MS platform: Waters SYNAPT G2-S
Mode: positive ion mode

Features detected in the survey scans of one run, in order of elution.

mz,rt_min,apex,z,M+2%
836.3999,11.61,9.4e2,-,-
294.6818,11.61,9.1e2,-,-
467.2467,11.61,8.8e2,-,-
746.3785,11.67,1.4e3,1,-
760.0618,11.67,1.3e3,3,-
580.2950,11.67,1.2e3,-,-
825.4374,11.67,1.2e3,-,-
170.0811,11.75,1.4e3,-,-
653.3581,11.75,1.2e3,-,-
416.7188,11.75,1.2e3,-,-
754.3056,11.75,8.4e2,-,-
624.3217,11.75,7.4e2,-,-
780.0428,11.81,1.4e3,-,-
831.7505,11.81,1.3e3,-,-
576.3024,11.81,1.2e3,-,-
787.3733,11.81,1.2e3,-,-
785.0364,11.81,8.0e2,-,-
788.1571,11.89,1.2e3,2,-
802.3995,11.89,1.0e3,-,-
795.3820,11.89,9.5e2,-,-
272.1698,11.95,1.4e3,-,-
563.8166,11.95,1.3e3,-,-
793.3909,11.95,1.2e3,-,-
828.7475,12.04,1.4e3,-,-
826.4060,12.04,1.3e3,-,-
158.9509,12.10,1.3e3,-,-
224.1277,12.10,1.1e3,-,-
664.4543,12.16,1.1e3,-,-
340.1952,12.24,1.2e3,-,-
751.2305,12.30,1.2e3,-,-
710.5043,12.45,1.3e3,-,-
830.5707,12.53,1.5e3,-,-
746.2141,12.53,1.4e3,-,-
839.4368,12.65,1.4e3,-,-
768.3915,13.02,1.3e3,-,-
240.1171,15.27,1.4e3,-,-
296.1688,15.35,1.2e3,-,-
385.2532,15.41,9.0e2,-,-
429.2380,15.41,8.6e2,-,-
171.1491,15.41,8.5e2,-,-
401.2360,15.41,6.8e2,-,-
701.4071,15.49,7.6e2,-,-
179.0352,15.55,1.1e3,-,-
773.5900,15.55,1.0e3,-,-
409.2813,15.55,8.7e2,-,-
192.8882,15.55,8.2e2,-,-
778.6902,15.55,6.1e2,-,-
192.9804,15.61,9.4e2,-,-
282.9926,15.61,8.8e2,-,-
766.6872,15.61,8.7e2,-,-
194.8869,15.61,7.1e2,-,-
401.9859,15.61,6.4e2,-,-
181.0334,15.61,5.9e2,-,-
195.1125,15.61,5.5e2,-,-
754.6851,15.69,1.1e3,-,-
132.1021,15.69,1.1e3,-,-
792.6980,15.69,1.0e3,-,-
191.0009,15.69,8.5e2,-,-
308.0234,15.69,8.1e2,-,-
248.0583,15.69,7.5e2,-,-
799.6797,15.69,7.5e2,-,-
223.0818,15.69,7.1e2,-,-
252.1700,15.69,6.4e2,-,-
476.0005,15.69,4.3e2,-,-
521.4536,15.75,1.1e3,-,-
832.7276,15.75,1.0e3,-,-
265.0162,15.75,9.5e2,-,-
599.4990,15.75,9.5e2,-,-
825.6926,15.75,9.2e2,-,-
209.0295,15.75,8.9e2,-,-
491.0510,15.75,8.7e2,-,-
563.0713,15.75,6.5e2,-,-
792.7129,15.75,6.4e2,-,-
209.9135,15.75,6.0e2,-,-
236.1630,15.75,5.6e2,-,-
166.1587,15.75,4.7e2,-,-
651.1397,15.75,4.7e2,-,-
535.4694,15.83,1.3e3,-,-
769.7009,15.83,1.1e3,-,-
222.0844,15.83,1.1e3,-,-
369.3493,15.83,1.0e3,-,-
495.4399,15.83,8.3e2,-,-
313.2726,15.83,8.2e2,-,-
839.7025,15.83,7.9e2,-,-
640.5850,15.83,7.0e2,-,-
343.9917,15.83,6.7e2,-,-
547.4701,15.83,5.4e2,-,-
839.6189,15.83,4.7e2,-,-
445.1173,15.89,1.2e3,-,-
265.0192,15.89,1.2e3,-,-
664.4477,15.89,1.2e3,-,-
827.7048,15.89,1.2e3,1,-
120.9822,15.89,1.1e3,-,-
842.7245,15.89,1.1e3,1,-
308.0265,15.89,1.0e3,-,-
841.7192,15.89,1.0e3,-,-
372.0642,15.89,9.9e2,-,-
577.1235,15.89,9.7e2,-,-
268.9970,15.89,9.0e2,-,-
475.0011,15.89,8.8e2,-,-
